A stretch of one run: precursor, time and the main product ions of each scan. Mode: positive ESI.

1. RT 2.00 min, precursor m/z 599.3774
ProductMz = 163.1099,219.1747,346.1764,414.1690,470.2259,512.3533,526.2865,531.2798,582.2375,599.3801
height = 97,217,33,47,434,53,313,35,38,999

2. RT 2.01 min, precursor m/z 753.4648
ProductMz = 184.0704,366.1808,410.1965,482.2485,495.2487,566.3289,595.3190,595.3518,693.3025,753.4642
height = 148,25,16,36,38,64,38,23,19,999

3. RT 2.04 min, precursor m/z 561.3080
ProductMz = 59.0590,59.0645,59.0747,283.2264,501.1292,532.3403,561.3080
height = 10,55,8,6,37,15,999

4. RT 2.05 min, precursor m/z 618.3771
ProductMz = 88.1132,531.2683,616.4074,618.3756
height = 192,18,10,999

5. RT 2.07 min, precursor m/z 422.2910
ProductMz = 127.1114,133.0935,149.0259,255.2269,321.1941,387.2971,405.2510,405.2724,405.3062,422.2892
height = 999,79,275,109,123,84,104,104,138,634

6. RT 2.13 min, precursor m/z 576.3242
ProductMz = 88.1134,119.0858,133.0656,263.1283,307.1179,397.2012,411.1807,531.2718,576.3269
height = 83,111,24,44,16,54,20,367,999

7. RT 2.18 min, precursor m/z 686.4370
ProductMz = 156.1142,156.1493,184.0733,229.2127,273.2390,391.2503,391.2831,669.3749,669.5037,686.4340
height = 24,15,125,12,26,16,23,31,56,999

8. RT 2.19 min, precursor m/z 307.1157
ProductMz = 84.0826,88.1174,133.0624,133.0685,137.1007,149.0182,152.1126,206.1016,224.1388,289.2462
height = 204,417,256,999,391,611,137,479,166,568

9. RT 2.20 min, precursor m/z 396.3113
ProductMz = 133.0879,195.1215,196.1252,197.1266,269.2258,287.2409,295.1940,355.2148,379.2864,379.3324
height = 50,161,170,200,73,129,999,140,171,399

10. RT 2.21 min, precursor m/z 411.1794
ProductMz = 133.0645,268.2548,306.1382,310.1666,327.0685,351.1825,351.2045,369.1197,394.2725,411.1789
height = 398,100,61,236,79,66,74,84,87,999

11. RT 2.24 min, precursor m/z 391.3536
ProductMz = 59.0630,71.0877,148.9915,149.0234,166.9992,167.0341,279.1635,391.3523
height = 108,46,104,999,79,164,112,280

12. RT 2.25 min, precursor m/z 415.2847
ProductMz = 119.0857,295.1935,355.2189,415.2820
height = 64,999,240,584

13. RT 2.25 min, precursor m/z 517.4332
ProductMz = 59.0623,122.0718,237.1566,396.3020,397.1848,397.2049,457.1820,457.2037,458.2614,517.4395
height = 129,50,33,90,28,45,50,33,42,999

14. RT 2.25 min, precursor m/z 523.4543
ProductMz = 59.0618,184.0730,242.1807,322.3107,463.1839,463.2796,463.3025,491.4254,521.7724,523.4562
height = 7,14,13,136,13,13,14,19,10,999

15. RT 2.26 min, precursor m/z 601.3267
ProductMz = 59.0624,71.0629,345.1888,345.2103,345.2387,429.2554,453.2505,519.1230,541.1257,601.3296
height = 10,169,12,47,12,13,34,22,23,999

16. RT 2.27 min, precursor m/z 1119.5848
ProductMz = 59.0645,589.3190,1059.5714
height = 53,999,111

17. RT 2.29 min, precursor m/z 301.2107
ProductMz = 242.2467,255.2880,271.2816,283.2822,301.2104
height = 37,62,220,223,999

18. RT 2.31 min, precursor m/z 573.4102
ProductMz = 217.0555,261.0399,295.1948,317.1850,453.1811,513.1176,513.2016,513.2294,555.3552,573.4131
height = 13,33,12,39,206,22,14,13,12,999

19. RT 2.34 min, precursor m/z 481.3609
ProductMz = 322.3142,338.3023,361.2157,377.2381,379.2375,391.2183,464.4137,464.4373,479.8361,481.3627
height = 20,37,21,55,11,11,23,26,10,999

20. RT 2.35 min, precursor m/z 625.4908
ProductMz = 59.0640,300.2971,505.1533,524.3621,524.3759,563.3027,565.1685,565.2719,565.4504,625.4915
height = 43,47,47,48,71,40,54,70,56,999

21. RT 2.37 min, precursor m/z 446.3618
ProductMz = 135.1221,203.1823,345.2115,365.3199,383.3339,410.3437,411.3222,428.3547,429.2484,446.3593
height = 21,18,213,26,248,44,399,30,17,999

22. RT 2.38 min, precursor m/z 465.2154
ProductMz = 59.0638,220.1226,223.1488,235.1493,237.1608,281.1137,331.1436,345.2094,405.2399,465.2116
height = 142,341,207,875,216,121,999,757,145,323

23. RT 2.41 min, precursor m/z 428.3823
ProductMz = 59.0623,88.1115,267.1953,325.3285,327.0652,327.2127,369.1249,383.3193,411.1745,428.3845
height = 172,48,45,100,100,112,106,54,147,999

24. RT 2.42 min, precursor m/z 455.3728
ProductMz = 57.0722,59.0600,177.1430,240.2326,241.1532,391.3428,414.2639,431.2845,431.3018,455.3781
height = 46,44,41,886,47,45,101,122,95,999

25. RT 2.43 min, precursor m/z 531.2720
ProductMz = 119.0855,133.0664,235.1462,243.0998,263.1310,307.1155,397.1981,410.2930,411.1776,531.2722
height = 313,78,26,18,50,33,83,19,72,999

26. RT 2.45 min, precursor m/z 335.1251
ProductMz = 149.0238,205.0878,223.1005,233.1156,335.1220
height = 973,59,43,85,999

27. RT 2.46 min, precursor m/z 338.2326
ProductMz = 59.0624,60.0623,60.0712,60.0821,84.0816,209.1138,254.1896,279.1550,285.2086,321.2911
height = 999,119,75,337,74,70,103,108,82,87

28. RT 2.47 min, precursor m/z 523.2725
ProductMz = 59.0629,88.1121,235.1467,403.2148,436.3463,463.1260,463.1638,463.2184,465.3337,523.2711
height = 107,15,23,283,22,33,15,173,20,999

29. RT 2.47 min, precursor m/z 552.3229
ProductMz = 59.0646,88.1132,184.0690,279.1595,476.2248,492.3839,494.2285,511.2063,535.2845,552.3196
height = 21,118,42,40,104,37,32,38,94,999

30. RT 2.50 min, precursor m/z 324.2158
ProductMz = 121.0277,149.0216,205.0878,223.1026,279.1570,289.1479,289.1684,306.2875,307.1772,324.2146
height = 45,253,196,78,320,28,37,120,48,999

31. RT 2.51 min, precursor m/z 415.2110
ProductMz = 59.0628,107.0819,119.0869,129.0513,135.0766,173.0953,295.1932,337.2899,354.3348,355.2188
height = 110,85,999,70,167,54,141,301,539,116

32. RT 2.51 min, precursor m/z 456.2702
ProductMz = 240.2247,255.1375,271.1594,313.1453,336.1809,355.1945,384.2288,439.3133,439.3444,456.2702
height = 82,67,193,87,90,91,69,74,190,999

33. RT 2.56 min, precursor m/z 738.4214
ProductMz = 102.0905,102.1274,525.1754,581.2416,637.3030,738.4141
height = 30,152,21,105,295,999

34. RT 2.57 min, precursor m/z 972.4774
ProductMz = 581.2405,637.3019,638.3093,654.3286,655.3341,972.4772
height = 200,999,128,407,43,254

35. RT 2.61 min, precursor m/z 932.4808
ProductMz = 581.2394,637.3029,654.3276,932.4814
height = 141,999,413,100

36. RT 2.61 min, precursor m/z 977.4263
ProductMz = 659.2844,660.2843,977.4342
height = 999,64,689

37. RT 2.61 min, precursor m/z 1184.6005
ProductMz = 397.1985,531.2709,548.2996,637.3024,1184.5959
height = 47,999,136,55,486

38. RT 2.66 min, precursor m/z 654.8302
ProductMz = 337.0233,393.0857,469.1159,525.1789,581.2407,582.2455,637.3030,638.3087
height = 76,74,49,223,682,181,999,599

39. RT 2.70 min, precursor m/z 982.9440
ProductMz = 581.2422,637.3028,638.2994,654.3312,675.2603,676.2811,982.9373
height = 109,926,42,239,999,47,492

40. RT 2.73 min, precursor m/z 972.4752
ProductMz = 581.2403,637.3030,638.3068,654.3281,972.4772
height = 145,999,46,324,290

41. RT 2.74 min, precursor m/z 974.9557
ProductMz = 581.2416,637.3059,638.3016,654.3299,659.2848,966.4354,974.9539
height = 165,999,94,202,688,53,861

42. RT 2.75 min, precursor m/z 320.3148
ProductMz = 89.0615,107.0713,303.2894,320.3138
height = 295,999,712,418

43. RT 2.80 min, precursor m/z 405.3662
ProductMz = 59.0617,251.0404,304.1711,370.3214,387.3026,405.3646
height = 468,40,44,49,150,999

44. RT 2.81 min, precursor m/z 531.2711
ProductMz = 119.0856,133.0646,235.1474,243.1006,263.1272,307.1194,397.2000,411.1793,531.2737
height = 444,90,25,19,89,48,106,77,999

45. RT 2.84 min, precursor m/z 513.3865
ProductMz = 133.0839,156.9599,177.1100,240.2280,321.2207,379.1623,453.2025,477.2599,504.8719,513.3873
height = 155,81,103,82,87,138,329,71,488,999

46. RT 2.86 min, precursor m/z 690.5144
ProductMz = 184.0729,357.1782,637.3055,637.4427,690.5126
height = 163,9,12,9,999

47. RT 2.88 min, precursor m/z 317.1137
ProductMz = 59.0630,156.0708,214.9516,235.1592,256.9579,256.9768,257.9718,258.2539,300.2426,317.1132
height = 33,23,36,19,153,68,20,59,32,999

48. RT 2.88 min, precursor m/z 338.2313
ProductMz = 59.0629,60.0601,60.0675,60.0823,149.0227,280.0887,338.2363
height = 999,104,119,57,54,155,314

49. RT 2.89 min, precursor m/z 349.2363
ProductMz = 85.1024,137.0625,149.0227,233.1185,272.9803,314.2751,314.9341,332.0321,332.2885,349.2391
height = 59,47,999,112,55,142,47,49,134,519

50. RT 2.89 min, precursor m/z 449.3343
ProductMz = 59.0630,180.1056,322.3171,449.3391
height = 413,28,100,999

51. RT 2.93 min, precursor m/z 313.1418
ProductMz = 91.0547,149.0229,205.0830,281.2551,296.1902,296.2291,313.1452
height = 717,999,374,60,88,44,709

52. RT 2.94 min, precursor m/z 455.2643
ProductMz = 321.2107,335.2201,395.2464,395.2684,414.2619,455.2687
height = 975,65,201,74,72,999

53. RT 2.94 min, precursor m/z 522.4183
ProductMz = 59.0639,164.9212,184.0751,462.2612,462.2961,504.3624
height = 798,207,999,346,260,271

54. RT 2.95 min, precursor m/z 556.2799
ProductMz = 159.0803,231.0774,357.0718,373.0972,483.1947,539.2516
height = 161,52,69,63,73,999

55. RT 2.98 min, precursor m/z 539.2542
ProductMz = 107.0463,159.0794,175.0157,231.0745,253.1190,322.3106,405.2305,477.2612,483.1967,539.2477
height = 46,212,90,134,79,40,44,36,115,999

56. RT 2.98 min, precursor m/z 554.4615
ProductMz = 207.0316,223.0624,266.9978,281.0504,355.0691,371.1002,420.1854,537.1481,537.4326,554.4597
height = 124,215,171,234,682,970,123,76,418,999

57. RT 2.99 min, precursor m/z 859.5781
ProductMz = 312.2892,329.1585,329.3146,859.5776
height = 140,43,803,999

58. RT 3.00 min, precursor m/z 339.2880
ProductMz = 59.0614,60.0675,60.0818,98.9761,114.9626,149.0220,158.9942,177.1653,256.9531,256.9671
height = 424,322,158,193,134,135,437,148,133,999

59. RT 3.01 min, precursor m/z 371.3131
ProductMz = 59.0629,88.1131,111.0422,129.0543,197.0903,259.1801,266.9887,267.0143,353.3088,355.0687
height = 851,742,250,304,125,143,291,291,391,999

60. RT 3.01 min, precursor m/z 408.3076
ProductMz = 149.0235,167.0319,221.1745,248.1610,250.1753,266.1714,362.3011,391.2825,406.2864,408.3042
height = 180,94,473,78,700,290,182,221,163,999

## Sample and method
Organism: Homo sapiens
Sample: material: cells; dose: 200 uM; genotype: scrambled control; method: positive mode QTOF; treatment: BSA-oleic acid; time: 24 hours; strain: HuH-7_Lok; medium: delipidated serum DMEM
Title: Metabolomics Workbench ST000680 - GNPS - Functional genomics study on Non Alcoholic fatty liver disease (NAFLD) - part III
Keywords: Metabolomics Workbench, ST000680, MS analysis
